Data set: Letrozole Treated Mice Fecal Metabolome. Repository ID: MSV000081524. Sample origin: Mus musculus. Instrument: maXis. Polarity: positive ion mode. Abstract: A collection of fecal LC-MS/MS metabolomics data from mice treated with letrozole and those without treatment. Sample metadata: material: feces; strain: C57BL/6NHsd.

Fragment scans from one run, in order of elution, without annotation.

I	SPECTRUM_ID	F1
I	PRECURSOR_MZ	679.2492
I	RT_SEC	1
Mass  int
337.101  41
338.105  11
365.134  100
366.136  25
367.138  4
END

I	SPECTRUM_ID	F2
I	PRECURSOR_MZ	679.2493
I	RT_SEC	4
Mass  int
337.102  48
338.105  10
365.134  100
366.137  25
END

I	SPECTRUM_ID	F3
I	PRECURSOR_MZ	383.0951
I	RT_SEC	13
Mass  int
105.029  61
106.034  4
149.056  100
150.060  12
151.060  4
181.034  7
189.037  4
199.041  46
200.041  7
201.040  3
207.046  5
225.057  12
226.058  5
227.058  4
253.053  3
333.246  9
355.105  8
END

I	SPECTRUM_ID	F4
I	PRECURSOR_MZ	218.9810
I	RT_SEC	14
Mass  int
108.956  11
109.960  4
117.983  7
126.968  24
127.968  5
135.995  6
136.996  4
144.980  6
146.978  5
153.007  22
154.016  5
155.004  9
162.990  100
163.991  27
164.989  25
181.000  12
190.987  9
191.985  6
END

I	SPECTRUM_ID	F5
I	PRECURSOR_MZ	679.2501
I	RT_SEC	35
Mass  int
337.102  47
338.107  7
365.134  100
366.139  15
367.141  4
END

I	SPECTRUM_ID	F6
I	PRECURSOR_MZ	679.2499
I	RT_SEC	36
Mass  int
337.102  50
338.106  4
365.133  100
366.138  23
367.138  3
END

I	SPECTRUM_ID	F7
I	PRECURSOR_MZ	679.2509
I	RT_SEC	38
Mass  int
337.101  48
338.109  7
365.134  100
366.138  22
367.145  4
END

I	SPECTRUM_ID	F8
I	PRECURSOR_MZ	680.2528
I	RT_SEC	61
Mass  int
337.102  51
338.105  11
365.133  100
366.137  22
367.136  5
END

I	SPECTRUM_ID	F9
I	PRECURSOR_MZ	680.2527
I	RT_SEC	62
Mass  int
337.101  38
338.107  10
365.133  100
366.136  18
367.139  6
END

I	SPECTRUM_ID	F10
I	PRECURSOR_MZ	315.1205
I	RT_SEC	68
Mass  int
77.034  6
105.029  93
106.032  12
149.055  100
150.059  9
215.019  4
END

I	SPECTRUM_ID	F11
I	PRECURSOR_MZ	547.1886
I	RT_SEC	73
Mass  int
160.039  7
173.085  6
199.089  5
233.077  11
326.881  7
337.106  100
338.108  24
346.086  7
399.076  6
406.956  6
418.822  5
452.098  6
459.016  5
END

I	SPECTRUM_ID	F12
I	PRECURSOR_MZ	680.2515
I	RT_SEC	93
Mass  int
337.105  61
338.107  16
365.134  100
366.139  26
367.144  3
END

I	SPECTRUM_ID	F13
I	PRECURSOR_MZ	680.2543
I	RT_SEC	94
Mass  int
337.103  54
338.102  4
365.134  100
366.139  20
367.140  4
END

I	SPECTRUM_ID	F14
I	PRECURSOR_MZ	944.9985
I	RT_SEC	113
Mass  int
233.071  29
247.135  21
309.171  19
325.139  20
337.100  100
338.106  73
339.111  31
350.074  20
365.130  60
504.838  19
507.477  33
533.023  23
625.238  18
673.830  24
777.585  22
785.702  22
797.165  24
945.008  32
END

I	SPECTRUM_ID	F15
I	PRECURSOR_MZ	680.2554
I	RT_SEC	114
Mass  int
337.103  48
338.106  14
365.134  100
366.137  20
367.138  4
END

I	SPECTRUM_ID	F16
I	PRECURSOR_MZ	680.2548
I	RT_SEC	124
Mass  int
337.103  56
338.107  12
365.133  100
366.137  19
END

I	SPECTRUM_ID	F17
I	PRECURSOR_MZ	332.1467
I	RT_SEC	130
Mass  int
105.029  72
106.032  12
149.056  100
150.059  6
END

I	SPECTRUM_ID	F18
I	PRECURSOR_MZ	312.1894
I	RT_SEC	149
Mass  int
77.031  5
94.023  6
95.082  7
105.029  89
126.054  7
149.056  100
152.102  11
153.139  5
155.078  5
157.090  6
162.920  7
199.138  6
228.897  5
229.049  5
236.986  7
238.878  5
245.910  5
249.054  7
END

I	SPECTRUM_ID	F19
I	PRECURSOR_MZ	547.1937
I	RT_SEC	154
Mass  int
133.099  10
142.931  8
209.085  8
214.098  7
220.117  7
233.077  11
234.093  7
261.110  7
268.087  7
337.103  100
365.197  9
372.073  13
386.096  7
411.179  7
460.756  12
486.834  7
511.254  7
528.171  7
END

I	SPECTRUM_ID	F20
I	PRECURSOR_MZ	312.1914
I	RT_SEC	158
Mass  int
77.034  6
105.028  100
119.078  7
126.048  7
134.095  7
145.070  12
146.059  6
149.057  75
152.105  7
163.102  9
164.123  8
173.008  8
200.998  7
215.024  7
236.078  8
240.073  16
248.038  8
274.178  8
END

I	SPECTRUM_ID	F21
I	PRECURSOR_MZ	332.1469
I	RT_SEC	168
Mass  int
105.029  61
106.031  5
134.055  5
144.039  9
149.056  100
150.058  8
162.053  10
163.058  4
202.016  4
238.035  3
282.026  6
END

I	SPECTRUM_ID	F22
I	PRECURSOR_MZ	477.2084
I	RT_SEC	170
Mass  int
116.064  15
130.080  13
134.093  100
162.053  55
163.058  9
180.100  14
190.049  14
197.092  9
197.126  42
209.078  12
223.095  12
246.006  10
247.065  11
250.007  10
265.064  9
290.092  12
322.135  10
353.140  10
END

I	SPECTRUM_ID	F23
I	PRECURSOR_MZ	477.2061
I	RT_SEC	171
Mass  int
127.084  11
134.093  100
162.050  18
171.115  10
190.045  16
197.123  12
198.059  10
201.003  11
213.079  12
219.108  10
269.104  16
269.133  11
270.128  12
307.049  13
312.188  10
317.016  12
385.150  13
386.167  13
END

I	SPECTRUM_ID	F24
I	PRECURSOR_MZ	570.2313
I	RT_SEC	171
Mass  int
136.080  5
149.059  6
208.056  14
219.127  4
254.149  6
255.057  4
256.113  33
257.113  10
305.146  4
337.101  100
338.108  17
339.108  4
365.132  59
366.131  5
367.136  5
397.066  4
404.149  4
556.260  4
END

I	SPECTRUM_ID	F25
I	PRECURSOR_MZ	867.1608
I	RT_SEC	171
Mass  int
190.080  8
194.119  7
208.055  17
217.096  6
280.188  7
311.182  6
452.126  8
453.057  100
454.055  10
456.068  9
461.719  7
471.064  51
471.132  7
472.089  16
504.120  6
558.245  6
662.110  6
682.078  8
END

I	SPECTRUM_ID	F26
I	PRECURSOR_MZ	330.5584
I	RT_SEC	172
Mass  int
105.029  24
149.056  100
150.061  8
162.052  29
208.057  4
238.038  6
246.004  6
254.029  5
256.048  5
264.015  8
282.028  8
300.038  8
END

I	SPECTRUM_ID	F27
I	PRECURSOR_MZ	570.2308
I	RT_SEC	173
Mass  int
123.041  4
162.048  8
213.119  5
243.094  8
255.140  4
256.113  15
257.097  4
258.081  4
259.081  6
337.101  56
338.106  9
362.108  4
364.178  5
365.133  100
365.197  5
365.220  4
366.136  22
381.079  4
END

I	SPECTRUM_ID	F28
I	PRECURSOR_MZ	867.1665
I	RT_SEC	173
Mass  int
208.056  5
230.041  4
453.058  100
454.068  18
455.057  6
456.558  3
471.069  68
472.075  18
473.080  3
660.104  8
698.057  3
END

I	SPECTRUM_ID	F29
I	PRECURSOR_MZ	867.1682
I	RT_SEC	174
Mass  int
208.059  6
453.059  100
454.063  22
455.068  4
471.069  57
472.072  15
473.085  3
660.116  4
END

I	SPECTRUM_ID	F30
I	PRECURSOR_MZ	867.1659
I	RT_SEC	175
Mass  int
208.060  4
453.059  100
454.060  25
455.065  5
471.068  54
472.072  13
END

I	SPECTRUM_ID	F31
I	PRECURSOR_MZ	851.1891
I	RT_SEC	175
Mass  int
230.040  9
437.081  100
438.084  32
439.080  19
440.078  3
455.092  7
END

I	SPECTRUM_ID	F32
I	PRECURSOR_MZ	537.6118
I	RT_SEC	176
Mass  int
149.057  4
162.051  56
163.053  6
190.047  35
191.053  3
208.057  95
209.062  12
246.008  4
264.016  4
282.028  12
331.056  4
337.105  6
453.059  100
454.061  18
455.061  5
471.070  59
472.071  14
473.070  4
END

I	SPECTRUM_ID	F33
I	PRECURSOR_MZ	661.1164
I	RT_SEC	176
Mass  int
162.051  4
163.053  5
190.051  6
208.058  20
246.003  10
264.016  14
282.027  68
283.028  11
300.037  21
301.035  5
348.107  7
368.048  6
453.057  100
454.063  40
455.070  9
471.068  60
472.070  10
473.078  5
END

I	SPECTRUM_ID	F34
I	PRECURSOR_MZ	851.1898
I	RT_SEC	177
Mass  int
230.039  6
437.081  100
438.083  34
439.079  20
455.091  6
END

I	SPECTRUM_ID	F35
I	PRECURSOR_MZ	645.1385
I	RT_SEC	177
Mass  int
149.056  48
162.052  20
190.049  10
191.052  5
208.057  18
209.059  6
230.039  11
282.022  6
367.117  6
385.119  7
437.082  100
438.084  40
439.077  19
440.082  6
453.060  22
454.061  11
455.103  6
457.055  6
END

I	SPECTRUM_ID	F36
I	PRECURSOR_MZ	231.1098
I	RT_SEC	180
Mass  int
77.034  6
107.044  10
115.050  14
118.059  8
128.043  8
130.062  25
142.065  8
143.070  100
146.055  9
154.071  8
156.080  12
157.085  7
158.093  57
167.069  17
168.074  17
169.077  6
171.036  8
183.098  7
END

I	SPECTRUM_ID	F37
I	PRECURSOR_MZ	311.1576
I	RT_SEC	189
Mass  int
105.026  13
118.059  13
127.055  10
136.036  100
137.040  22
144.077  18
146.055  11
147.084  15
149.055  14
162.056  13
170.060  12
193.097  21
209.126  52
210.132  12
211.107  12
290.097  11
309.177  38
311.156  23
END

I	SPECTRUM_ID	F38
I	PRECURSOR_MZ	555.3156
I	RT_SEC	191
Mass  int
100.072  14
146.054  24
155.071  9
162.058  12
172.141  9
206.118  15
215.140  12
240.081  11
242.087  9
254.188  11
363.165  10
365.136  100
366.135  26
421.212  14
438.233  10
537.308  56
538.307  19
555.322  62
END

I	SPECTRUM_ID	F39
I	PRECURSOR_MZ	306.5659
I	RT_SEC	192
Mass  int
100.109  10
146.056  100
149.069  10
162.051  20
182.940  11
187.105  10
192.059  19
203.128  11
207.987  10
222.037  16
230.006  18
238.032  19
248.024  14
254.028  12
266.030  62
274.163  9
284.041  21
288.124  16
END

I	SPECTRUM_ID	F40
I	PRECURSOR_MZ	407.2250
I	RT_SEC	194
Mass  int
107.045  13
107.093  13
130.056  14
146.054  18
188.068  19
214.044  100
215.049  25
220.088  19
225.075  16
232.048  13
233.043  16
238.049  13
322.170  16
335.116  17
337.124  14
351.118  17
361.221  15
407.224  29
END

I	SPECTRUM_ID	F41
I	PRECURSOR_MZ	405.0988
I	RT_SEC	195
Mass  int
92.055  9
146.058  44
148.048  9
195.048  10
195.102  11
199.088  15
208.093  10
214.043  100
222.040  10
224.079  32
225.078  10
230.135  12
351.113  15
352.122  9
365.102  9
377.110  10
379.111  10
405.095  14
END

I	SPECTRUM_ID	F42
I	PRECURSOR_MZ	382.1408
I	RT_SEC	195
Mass  int
106.060  13
118.058  9
136.073  6
137.063  6
146.056  100
147.062  8
160.041  6
173.067  7
174.053  5
175.052  6
179.085  5
192.061  8
195.116  7
201.062  6
212.060  7
225.058  13
336.191  10
341.088  6
END

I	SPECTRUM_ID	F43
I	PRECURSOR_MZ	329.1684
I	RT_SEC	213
Mass  int
84.076  10
105.029  85
110.064  10
120.086  7
124.070  10
138.083  6
149.056  100
151.054  6
152.066  31
153.069  11
162.093  7
165.069  6
170.082  8
184.099  6
192.135  6
205.101  6
261.131  7
297.152  6
END

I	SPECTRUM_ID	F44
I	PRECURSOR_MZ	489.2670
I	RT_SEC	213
Mass  int
107.045  10
116.067  31
120.075  22
121.082  13
169.072  11
171.145  58
172.147  19
173.072  13
199.140  100
200.149  14
209.092  14
223.119  11
227.134  16
233.139  12
263.140  18
337.102  12
346.121  19
407.058  10
END

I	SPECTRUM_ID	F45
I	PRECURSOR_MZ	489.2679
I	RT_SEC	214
Mass  int
88.071  9
98.091  17
116.066  41
120.076  42
123.042  10
125.100  9
142.120  9
171.147  32
199.083  14
199.141  100
200.146  18
215.017  10
227.136  39
260.077  8
263.137  37
297.152  9
316.093  8
346.216  9
END

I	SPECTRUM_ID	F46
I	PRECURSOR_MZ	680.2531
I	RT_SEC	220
Mass  int
337.103  56
338.105  12
365.134  100
366.137  20
367.140  6
END

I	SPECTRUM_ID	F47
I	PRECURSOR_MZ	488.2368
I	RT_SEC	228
Mass  int
104.103  8
108.041  16
138.052  23
166.046  100
187.108  9
211.084  8
212.140  11
233.128  9
234.155  8
282.169  11
295.164  18
347.123  9
355.118  13
360.109  9
401.240  8
411.236  8
472.165  10
488.239  11
END

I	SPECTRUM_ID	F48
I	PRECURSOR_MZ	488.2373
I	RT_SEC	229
Mass  int
107.082  8
108.041  8
120.076  7
123.039  7
126.051  21
134.055  7
138.050  36
141.088  7
145.056  6
166.046  100
166.074  6
167.073  6
211.146  8
271.070  7
295.113  9
295.158  10
343.168  6
488.234  23
END

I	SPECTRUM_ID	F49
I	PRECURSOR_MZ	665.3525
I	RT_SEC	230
Mass  int
116.067  28
116.083  11
167.109  14
206.112  12
215.132  15
220.133  29
237.156  41
263.133  14
264.109  18
288.115  15
324.233  11
336.196  16
337.103  24
412.170  17
429.202  40
440.194  14
470.232  12
665.354  100
END

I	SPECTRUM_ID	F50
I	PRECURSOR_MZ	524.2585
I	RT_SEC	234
Mass  int
116.067  20
193.163  15
218.096  100
220.109  16
229.092  11
231.132  25
237.187  12
277.156  15
313.172  26
331.183  71
337.101  60
341.183  14
353.108  11
379.149  11
469.675  11
521.287  14
522.114  11
522.179  12
END

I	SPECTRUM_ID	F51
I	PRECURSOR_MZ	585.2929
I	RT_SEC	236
Mass  int
120.077  6
122.054  8
133.082  6
138.052  11
166.047  100
167.049  16
170.110  5
181.045  5
202.076  5
235.138  4
277.171  5
279.137  8
295.162  21
296.156  6
337.104  7
541.272  9
542.274  5
585.286  34
END

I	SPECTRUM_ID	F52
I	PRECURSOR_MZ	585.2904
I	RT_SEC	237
Mass  int
116.067  7
120.076  7
122.055  10
126.051  11
138.049  11
144.102  9
166.046  100
180.098  8
181.098  6
227.172  6
251.135  9
276.166  6
278.150  7
295.163  20
329.171  8
337.102  8
541.268  17
585.288  32
END

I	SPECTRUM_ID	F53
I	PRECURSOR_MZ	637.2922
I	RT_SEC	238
Mass  int
116.068  21
120.078  28
237.112  15
263.140  49
265.143  14
294.216  15
295.150  36
303.176  17
329.149  87
330.153  17
337.100  47
347.182  14
357.151  100
358.156  15
365.132  31
403.171  18
504.208  21
634.304  14
END

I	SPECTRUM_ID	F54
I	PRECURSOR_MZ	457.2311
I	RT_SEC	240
Mass  int
86.094  12
107.046  64
126.086  33
131.075  12
143.116  13
144.098  32
148.073  10
159.065  9
171.072  13
180.097  8
201.120  9
206.114  100
207.117  22
263.138  9
291.166  12
292.153  32
309.178  37
315.131  11
END

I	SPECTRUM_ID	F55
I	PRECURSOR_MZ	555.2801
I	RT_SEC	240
Mass  int
136.034  100
187.143  10
207.110  10
213.118  11
213.151  13
229.076  10
250.126  12
261.146  10
264.177  9
265.149  31
280.207  9
294.221  10
295.122  10
295.220  9
312.811  10
329.110  11
337.104  20
511.251  22
END

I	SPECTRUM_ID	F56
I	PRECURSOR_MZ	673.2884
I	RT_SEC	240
Mass  int
148.098  6
149.057  34
163.072  69
163.154  6
333.174  14
337.089  6
343.162  14
344.172  38
345.171  8
352.212  6
359.217  8
469.254  16
483.205  6
541.220  6
548.210  8
549.205  14
553.299  7
673.289  100
END

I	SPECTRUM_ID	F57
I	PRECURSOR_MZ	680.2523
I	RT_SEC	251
Mass  int
337.103  44
338.105  11
365.134  100
366.136  18
367.144  3
END

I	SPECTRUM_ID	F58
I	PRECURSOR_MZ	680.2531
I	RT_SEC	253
Mass  int
337.102  55
338.104  8
365.134  100
366.137  22
367.139  4
END

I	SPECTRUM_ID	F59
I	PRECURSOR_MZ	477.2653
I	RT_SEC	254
Mass  int
138.072  11
166.087  13
184.065  11
188.121  16
194.120  11
205.202  11
211.127  12
213.168  11
225.128  15
314.162  11
330.144  12
391.226  11
403.229  11
405.243  100
406.245  12
407.255  12
431.265  12
477.265  95
END

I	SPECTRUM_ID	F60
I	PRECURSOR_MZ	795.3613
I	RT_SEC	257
Mass  int
159.113  7
187.034  10
230.127  7
237.156  15
295.058  19
394.131  17
411.151  42
412.153  13
449.168  16
485.237  11
487.847  7
531.212  14
532.216  10
559.201  100
560.205  40
561.217  11
627.924  7
795.354  19
END

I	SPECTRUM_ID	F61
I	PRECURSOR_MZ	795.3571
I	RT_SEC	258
Mass  int
220.126  8
237.161  12
247.133  8
295.056  17
301.121  10
411.154  17
412.153  13
413.142  9
449.160  8
477.238  8
507.670  8
528.168  9
532.220  9
559.205  100
560.203  29
561.211  17
640.301  8
720.878  8
END

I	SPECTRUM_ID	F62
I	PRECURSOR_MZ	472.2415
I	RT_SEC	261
Mass  int
110.067  4
124.070  8
166.080  3
168.063  7
180.099  100
180.135  4
181.102  12
189.032  4
237.128  3
303.166  13
309.194  3
347.157  11
END

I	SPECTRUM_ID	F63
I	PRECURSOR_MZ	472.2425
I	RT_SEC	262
Mass  int
84.053  5
124.075  5
180.098  100
181.101  20
208.053  6
223.148  5
223.977  5
301.183  6
303.168  11
305.160  10
307.137  5
311.157  5
347.154  16
348.165  7
351.177  7
360.192  5
367.107  6
373.099  5
END

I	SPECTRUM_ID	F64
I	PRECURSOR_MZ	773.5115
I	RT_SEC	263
Mass  int
118.082  7
133.083  14
296.164  7
308.157  7
315.191  9
330.141  7
383.172  9
428.285  8
451.166  12
456.276  15
457.281  9
463.180  100
514.719  8
543.322  9
567.749  7
656.401  12
657.397  8
773.516  91
END

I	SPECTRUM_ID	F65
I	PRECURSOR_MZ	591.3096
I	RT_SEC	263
Mass  int
120.075  8
180.101  8
211.150  5
214.072  6
239.131  7
295.202  6
328.158  5
337.101  26
338.112  5
343.166  100
344.170  25
375.141  5
466.237  12
467.237  16
469.256  8
470.254  8
589.276  6
591.310  19
END

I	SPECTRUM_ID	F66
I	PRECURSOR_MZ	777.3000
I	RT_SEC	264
Mass  int
225.119  3
463.184  100
464.186  27
464.242  3
465.187  5
631.270  3
773.513  10
774.508  4
END

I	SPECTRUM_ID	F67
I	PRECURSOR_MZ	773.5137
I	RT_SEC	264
Mass  int
226.126  14
236.127  13
237.119  12
237.152  14
244.125  11
303.164  11
309.182  12
337.101  25
365.133  17
369.204  15
380.218  10
399.193  15
428.285  12
463.184  100
464.195  20
674.266  11
770.400  12
773.512  73
END

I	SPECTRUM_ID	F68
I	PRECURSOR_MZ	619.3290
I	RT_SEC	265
Mass  int
86.090  8
116.064  14
218.097  12
229.148  9
248.121  8
250.105  100
263.131  8
264.147  9
327.161  16
328.184  8
331.179  8
337.104  15
363.191  33
388.693  8
391.187  19
392.187  11
504.275  10
616.311  8
END

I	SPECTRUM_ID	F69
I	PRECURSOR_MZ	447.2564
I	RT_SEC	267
Mass  int
99.023  9
111.082  9
113.096  8
130.085  8
174.069  9
186.133  8
203.096  8
209.133  9
311.131  9
313.087  9
351.189  8
375.236  100
376.235  29
377.246  13
378.239  11
389.092  8
413.153  8
447.254  62
END

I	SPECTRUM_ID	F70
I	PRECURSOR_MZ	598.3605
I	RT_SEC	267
Mass  int
345.176  5
470.264  34
471.268  15
595.348  100
596.351  83
END

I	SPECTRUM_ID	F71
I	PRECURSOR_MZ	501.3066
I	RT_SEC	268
Mass  int
86.093  4
98.092  13
116.065  11
132.078  8
134.093  14
217.166  48
218.175  9
228.044  4
229.152  7
245.162  100
246.165  15
273.157  35
274.158  5
332.132  3
389.091  3
END

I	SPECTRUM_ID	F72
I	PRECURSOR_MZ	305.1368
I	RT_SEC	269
Mass  int
81.065  4
91.053  3
106.061  5
120.076  39
121.085  32
122.089  5
134.098  4
162.091  9
180.099  100
181.101  14
END

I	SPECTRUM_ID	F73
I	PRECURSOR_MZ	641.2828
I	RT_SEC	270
Mass  int
133.080  13
175.115  5
177.107  7
202.081  17
266.107  6
287.093  5
307.889  5
327.167  100
328.170  14
337.107  13
349.133  5
354.195  5
401.172  5
424.191  6
426.229  7
513.712  5
625.249  5
639.274  5
END

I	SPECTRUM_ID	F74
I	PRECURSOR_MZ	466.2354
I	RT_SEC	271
Mass  int
86.090  15
112.073  10
120.075  10
124.107  28
139.084  16
160.080  15
169.130  22
172.110  19
181.131  68
196.112  12
209.127  21
225.158  100
226.159  20
229.141  11
253.153  17
273.165  24
351.184  16
394.285  10
END
